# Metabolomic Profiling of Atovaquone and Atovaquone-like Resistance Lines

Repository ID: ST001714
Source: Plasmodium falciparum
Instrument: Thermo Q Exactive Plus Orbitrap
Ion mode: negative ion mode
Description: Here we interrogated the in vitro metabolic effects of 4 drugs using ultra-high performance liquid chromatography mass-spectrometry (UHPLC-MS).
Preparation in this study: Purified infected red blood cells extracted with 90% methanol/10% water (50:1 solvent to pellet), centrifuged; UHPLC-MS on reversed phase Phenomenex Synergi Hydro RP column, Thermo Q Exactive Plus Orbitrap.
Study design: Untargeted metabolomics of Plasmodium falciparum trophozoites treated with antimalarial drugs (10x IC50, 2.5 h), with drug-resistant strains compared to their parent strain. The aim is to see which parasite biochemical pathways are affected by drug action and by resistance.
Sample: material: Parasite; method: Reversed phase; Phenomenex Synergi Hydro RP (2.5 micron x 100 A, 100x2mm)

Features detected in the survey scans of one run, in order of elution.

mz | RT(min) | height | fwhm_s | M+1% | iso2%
338.270 | 17.22 | 1.3e5 | 7 | 25 | -
366.232 | 17.22 | 6.2e4 | 5 | - | -
281.223 | 17.23 | 5.8e4 | 8 | - | -
355.261 | 17.24 | 1.3e5 | 35 | - | -
284.259 | 17.24 | 1.1e5 | 6 | 19 | -
277.192 | 17.24 | 1.1e5 | 7 | - | -
453.443 | 17.24 | 6.7e4 | 7 | 27 | -
256.119 | 17.24 | 6.6e4 | 7 | - | -
285.190 | 17.25 | 8.0e4 | 9 | - | -
497.396 | 17.25 | 6.5e4 | 12 | - | -
299.198 | 17.26 | 8.0e4 | 35 | - | -
519.378 | 17.26 | 7.6e4 | 4 | - | -
390.151 | 17.27 | 2.7e5 | 15 | 17 | -
526.423 | 17.27 | 1.7e5 | 8 | 33 | -
346.185 | 17.27 | 9.6e4 | 16 | - | -
454.328 | 17.27 | 8.4e4 | 2 | - | -
429.278 | 17.27 | 8.2e4 | 17 | - | -
457.401 | 17.27 | 7.8e4 | 23 | - | -
466.137 | 17.27 | 5.4e4 | 12 | - | -
385.138 | 17.27 | 5.0e4 | 10 | - | -
280.153 | 17.27 | 4.9e4 | 15 | - | -
330.177 | 17.28 | 1.6e5 | 15 | - | -
282.244 | 17.28 | 1.6e5 | 10 | 24 | -
408.237 | 17.28 | 1.4e5 | 14 | - | -
440.285 | 17.28 | 8.3e4 | 10 | - | -
310.239 | 17.28 | 8.1e4 | 14 | - | -
456.344 | 17.29 | 1.4e5 | 21 | - | -
402.250 | 17.29 | 1.3e5 | 13 | 27 | -
504.345 | 17.29 | 1.1e5 | 6 | 36 | -
427.281 | 17.29 | 8.8e4 | 9 | - | -
316.177 | 17.29 | 8.1e4 | 40 | - | -
302.161 | 17.29 | 5.9e4 | 15 | - | -
625.536 | 17.29 | 5.0e4 | 9 | - | -
384.134 | 17.30 | 2.6e5 | 10 | - | -
466.329 | 17.30 | 1.9e5 | 7 | 26 | -
523.339 | 17.30 | 1.6e5 | 12 | 35 | -
399.250 | 17.30 | 1.2e5 | 13 | - | -
580.433 | 17.30 | 1.1e5 | 9 | 36 | -
595.444 | 17.30 | 1.1e5 | 6 | 36 | -
485.323 | 17.30 | 8.4e4 | 12 | - | -
